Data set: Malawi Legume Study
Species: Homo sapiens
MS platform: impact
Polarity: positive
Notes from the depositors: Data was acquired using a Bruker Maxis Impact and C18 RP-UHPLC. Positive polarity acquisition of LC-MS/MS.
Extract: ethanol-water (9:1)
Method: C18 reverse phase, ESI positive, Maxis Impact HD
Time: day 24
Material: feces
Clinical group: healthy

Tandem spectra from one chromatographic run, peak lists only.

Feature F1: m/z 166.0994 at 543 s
95.065:3  107.059:3  124.086:78  125.073:10  148.091:5  166.097:100

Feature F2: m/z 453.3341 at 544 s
101.046:2  137.058:2  141.083:2  181.086:2  187.008:2  187.036:48  188.038:8  191.073:2  199.013:2  210.081:2  235.094:3  251.140:2  311.146:2  363.070:2  385.310:2  427.690:2  450.748:5  451.222:4  453.334:100

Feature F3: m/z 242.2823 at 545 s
107.957:8  107.967:12  121.105:11  199.062:7  206.126:7  242.281:100

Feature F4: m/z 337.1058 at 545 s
80.946:2  109.101:2  140.067:3  149.099:3  167.071:2  168.046:3  169.035:7  175.035:2  179.102:2  200.860:2  212.113:2  225.113:2  247.200:3  258.157:2  268.156:3  270.076:2  278.135:2  279.170:3  296.155:4  300.195:2  316.038:2  335.089:2  335.144:2  335.179:11  335.224:3  335.333:2  337.104:100

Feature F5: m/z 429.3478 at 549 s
90.975:6  109.101:7  113.136:9  133.062:6  135.079:8  137.098:11  149.097:8  163.106:7  165.090:100  166.092:14  167.068:10  169.037:9  173.093:6  175.112:6  177.089:11  179.111:9  191.105:18  205.123:21  215.149:7  217.157:6  226.955:8  247.172:9  258.886:7  275.199:6  303.226:7  411.365:7  427.215:6  427.305:42

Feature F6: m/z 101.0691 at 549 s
83.085:12  84.087:2  101.070:100

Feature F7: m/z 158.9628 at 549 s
90.976:100  143.075:6

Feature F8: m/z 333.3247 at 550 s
122.083:7  123.091:7  124.084:5  131.042:6  155.085:5  157.084:7  163.905:7  183.957:4  209.079:4  209.107:4  235.108:6  240.269:8  241.276:5  247.091:6  252.074:4  263.960:6  264.091:5  278.110:7  285.159:5  294.133:7  316.145:5  318.297:6  319.123:5  319.249:6  331.158:7  331.208:15  331.273:4  333.323:100

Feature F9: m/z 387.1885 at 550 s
123.043:18  125.091:13  148.006:18  155.959:20  159.112:27  181.124:25  183.059:15  190.013:14  205.082:14  218.039:17  255.112:14  283.162:18  320.869:27  340.003:18  340.977:16  341.196:23  343.974:20  351.200:14  373.770:16  385.199:34  385.266:100

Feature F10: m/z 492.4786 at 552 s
113.060:6  123.041:6  129.043:6  143.037:11  158.963:10  171.983:6  172.083:6  216.102:6  223.254:8  225.239:6  234.066:6  236.236:57  236.739:6  237.245:15  246.837:6  252.270:6  264.267:100  265.271:15  279.122:7  282.282:6  283.160:7  293.125:7  337.110:8  392.313:6  407.254:6  452.971:8  475.465:6  492.482:65

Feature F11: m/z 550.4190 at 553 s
87.030:11  93.070:10  107.086:14  109.102:9  121.102:11  123.123:12  131.084:16  143.085:24  145.104:9  159.117:10  172.096:10  173.133:24  197.131:17  209.134:15  227.172:10  254.165:10  298.322:11  311.256:11  321.174:10  354.999:9  378.675:10  458.354:20  467.341:10  547.272:12  547.312:12  547.529:10  548.381:11  550.416:100

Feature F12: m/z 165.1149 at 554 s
107.062:10  124.087:100  125.054:5  125.083:8  148.086:16  149.087:4  165.114:61

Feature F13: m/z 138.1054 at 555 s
80.948:9  97.072:7  111.078:10  123.072:11  138.103:100

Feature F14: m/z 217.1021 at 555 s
80.950:9  90.972:3  135.056:4  175.103:4  176.120:3  198.181:3  217.105:100

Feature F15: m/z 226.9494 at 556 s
90.977:100  158.965:19  161.967:6  163.963:6  168.046:8  169.031:4  184.025:10  188.096:8

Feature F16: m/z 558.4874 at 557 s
89.060:17  90.977:23  100.116:17  158.962:24  166.091:15  192.018:16  201.021:14  206.080:19  226.952:14  239.135:23  240.271:16  270.084:14  283.108:15  293.123:15  295.162:14  295.854:16  421.845:15  429.329:34  431.346:15  482.306:25  539.509:22  540.524:17  555.307:49  556.293:34  556.372:32  556.522:28  556.983:21  558.482:100

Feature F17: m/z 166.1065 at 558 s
124.086:100  125.072:12  148.089:4

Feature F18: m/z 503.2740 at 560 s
109.103:8  158.964:10  166.097:7  186.161:10  226.947:11  233.029:7  246.133:11  251.125:9  264.913:10  279.177:7  284.835:9  295.200:7  298.965:8  317.898:12  333.205:8  342.200:7  344.817:7  355.787:9  412.997:8  487.501:7  500.219:8  500.272:8  501.199:7  501.262:10  501.338:47  501.385:24  501.665:14  503.281:100

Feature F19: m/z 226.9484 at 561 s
90.976:100  101.074:7  125.110:8  149.101:5  158.964:32  159.003:7  161.971:11  184.031:6  184.100:5

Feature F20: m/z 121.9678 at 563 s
121.077:10  121.966:100  122.094:90

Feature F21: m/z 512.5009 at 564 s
90.977:14  123.079:16  133.084:14  135.117:15  152.966:19  158.946:18  167.098:18  179.051:16  195.967:15  218.899:17  228.227:31  229.240:30  237.084:16  257.021:15  266.290:33  267.118:21  279.108:20  281.050:17  284.298:47  302.303:29  423.244:16  443.347:15  494.487:96  495.496:67  496.513:18  509.371:17  510.388:20  512.507:100

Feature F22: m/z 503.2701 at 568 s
97.068:73  111.002:46  147.012:33  169.035:42  181.080:44  211.097:44  222.964:44  237.108:33  255.007:44  256.155:38  263.038:38  279.200:42  359.209:37  362.109:63  365.231:48  382.214:48  400.225:44  401.160:63  429.359:50  443.350:42  457.214:35  457.268:52  458.258:35  486.380:46  500.207:58  501.258:98  501.341:100  501.378:52

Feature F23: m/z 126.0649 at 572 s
84.053:24  85.039:34  85.078:10  109.045:9  124.094:12  126.066:100

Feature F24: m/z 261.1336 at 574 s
110.085:6  126.028:12  135.095:8  137.059:6  156.802:8  177.111:6  194.077:9  218.103:7  221.049:6  221.133:9  243.088:11  244.119:8  259.113:8  261.130:100

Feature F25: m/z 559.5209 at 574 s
83.065:8  87.017:12  87.043:14  125.096:8  179.066:8  211.096:9  231.096:8  233.036:12  239.124:13  258.230:11  262.179:7  295.108:15  295.154:12  355.135:8  373.058:8  375.009:11  460.357:10  461.272:8  515.277:8  515.329:25  523.388:7  554.551:8  556.296:12  557.249:17  557.375:25  557.450:14  557.526:11  559.517:100

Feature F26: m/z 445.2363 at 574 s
97.069:10  107.964:5  151.069:8  153.055:6  155.064:9  165.056:5  179.064:6  181.081:7  238.905:9  263.095:6  275.243:9  276.053:6  304.688:11  311.093:6  315.091:6  323.138:7  333.107:16  341.161:7  379.271:8  384.115:7  384.364:8  400.230:6  403.280:7  442.391:6  443.160:6  443.233:12  443.334:72  445.242:100

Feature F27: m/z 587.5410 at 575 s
149.073:62  149.134:48  198.074:50  229.015:58  250.065:94  251.121:46  253.141:48  254.241:52  290.183:54  306.132:87  332.939:42  387.916:46  407.207:48  451.250:52  505.328:67  530.375:67  532.400:87  539.274:62  583.890:48  584.063:85  584.210:65  584.376:100  584.421:44  584.551:56  585.070:62  585.266:67  585.395:96  585.443:87

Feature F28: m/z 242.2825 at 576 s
123.080:7  157.017:9  175.031:7  175.099:6  180.096:7  194.051:8  195.966:9  199.141:5  201.075:6  202.122:6  210.102:6  242.283:100

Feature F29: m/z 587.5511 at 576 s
81.033:6  87.042:5  111.101:6  157.084:5  157.137:5  158.962:7  178.093:8  217.082:7  229.088:5  239.120:5  247.829:6  268.131:5  355.167:6  393.958:5  411.078:5  438.994:8  449.277:6  459.327:5  531.893:6  546.966:7  558.032:9  584.064:10  584.658:6  585.242:6  585.316:6  585.782:5  586.036:15  587.546:100

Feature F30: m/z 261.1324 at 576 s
90.976:7  126.021:20  148.012:6  161.034:8  179.987:9  185.091:5  202.119:15  233.083:7  245.167:6  259.163:8  261.131:100

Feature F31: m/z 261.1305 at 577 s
90.978:21  147.079:5  154.061:5  193.056:8  214.062:6  220.079:5  223.124:5  259.210:6  259.287:7  261.132:100

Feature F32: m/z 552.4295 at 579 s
87.038:5  95.089:5  98.067:5  108.988:5  119.083:7  126.022:6  153.005:5  157.122:5  197.109:5  211.104:5  213.116:7  226.178:8  229.142:6  233.039:5  253.195:5  282.882:5  283.211:5  290.213:5  297.215:5  298.348:18  324.151:7  373.978:5  460.367:10  548.545:6  550.257:6  550.555:7  550.632:100  552.438:9

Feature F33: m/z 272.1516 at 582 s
104.997:5  106.939:3  115.073:3  136.068:4  148.088:3  174.099:3  202.064:3  202.088:4  213.113:4  214.070:4  228.140:3  230.140:52  231.121:8  231.148:7  256.133:4  256.259:4  270.278:27  272.152:100

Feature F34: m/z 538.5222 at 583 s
135.123:18  158.962:8  175.068:10  183.061:9  195.014:12  195.097:13  239.086:10  252.266:10  255.119:9  264.268:100  276.034:8  281.137:9  282.281:34  299.307:9  300.303:9  430.391:10  448.893:9  457.298:12  503.502:11  520.465:16  520.506:28  521.513:21  522.009:10  522.520:11  535.397:9  535.521:11  536.442:14  536.505:10

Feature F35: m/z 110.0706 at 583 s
82.064:9  83.742:5  110.071:100

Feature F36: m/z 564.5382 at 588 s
90.975:5  226.952:12  252.268:20  253.274:8  264.190:5  264.231:5  264.268:100  265.272:28  282.275:16  283.279:7  310.311:6  493.421:4  495.432:5  528.532:7  546.525:73  547.530:25  561.287:12  561.331:36  561.392:4  561.456:5  561.510:30  562.329:21  562.410:6  562.529:6

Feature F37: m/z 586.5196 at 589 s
83.087:3  101.072:3  102.074:3  105.003:4  153.017:3  225.068:3  226.949:7  235.960:8  255.129:3  267.175:5  269.058:4  284.884:3  355.269:4  409.251:4  410.372:5  419.151:3  440.865:4  517.155:4  565.503:6  566.563:3  582.872:3  582.918:3  583.188:3  583.288:4  583.375:9  583.876:7  584.260:6  586.518:100

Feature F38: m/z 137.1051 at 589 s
96.080:7  123.081:6  137.108:100

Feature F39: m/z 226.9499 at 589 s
90.977:100  158.965:29  191.114:5  226.949:5

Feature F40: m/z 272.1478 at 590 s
87.975:5  125.072:4  147.083:7  150.100:6  170.111:6  174.968:6  189.110:17  195.207:8  206.081:9  213.114:5  214.113:5  215.097:12  221.119:7  230.142:60  231.116:15  231.148:4  232.138:13  270.282:16  272.151:100

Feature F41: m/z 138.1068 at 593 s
96.054:100  97.073:87  122.073:83  124.076:100

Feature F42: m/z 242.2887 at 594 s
83.087:59  87.979:61  107.966:100  126.064:57  170.082:55  213.980:55  225.077:45  225.117:45

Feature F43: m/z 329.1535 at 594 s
90.978:7  123.041:31  124.087:7  136.110:8  137.059:7  149.062:10  153.090:7  158.084:6  162.956:6  164.062:6  179.113:10  181.087:13  183.055:5  191.016:14  207.120:18  213.011:8  213.050:5  227.025:6  240.267:9  255.117:7  270.199:6  283.145:13  286.121:9  295.197:6  327.132:10  327.176:6  329.155:100

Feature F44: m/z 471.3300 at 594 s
95.089:7  104.997:7  123.033:9  133.062:12  135.075:10  141.092:10  148.011:7  174.830:8  190.015:7  191.991:7  197.082:7  204.084:9  209.156:7  214.113:12  255.004:9  280.122:6  285.973:14  304.989:9  337.103:10  345.074:8  350.991:6  399.206:7  401.172:8  425.302:8  469.209:9  469.244:18  469.348:10  471.330:100

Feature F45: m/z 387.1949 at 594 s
90.975:5  104.010:5  139.074:8  147.015:6  152.005:5  169.030:19  173.990:5  205.090:8  216.918:4  239.090:5  239.128:6  249.103:6  273.008:8  283.165:5  295.175:5  297.117:5  311.138:5  341.191:9  342.201:9  343.191:9  358.230:5  360.119:5  382.944:4  384.224:8  385.180:14  385.255:42  385.293:26  387.199:100

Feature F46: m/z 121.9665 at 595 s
83.058:5  102.073:4  121.966:100

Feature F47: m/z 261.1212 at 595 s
90.976:100  147.083:29  162.104:60  165.075:44  259.119:30

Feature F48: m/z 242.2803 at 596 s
90.975:7  106.948:8  107.967:13  152.960:5  184.084:6  188.084:8  202.109:6  242.282:100

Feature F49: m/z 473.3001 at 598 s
148.007:6  154.010:7  196.809:6  291.039:5  323.180:4  330.408:5  419.016:5  427.195:4  431.280:4  469.040:6  471.332:100  473.296:28

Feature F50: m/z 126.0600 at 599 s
84.042:100  85.063:31  113.060:26  124.088:55

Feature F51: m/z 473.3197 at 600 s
77.965:7  102.072:5  115.075:5  183.060:8  211.094:8  227.082:7  324.149:7  324.176:6  325.161:6  327.968:6  413.320:7  464.770:5  471.240:9  471.328:100
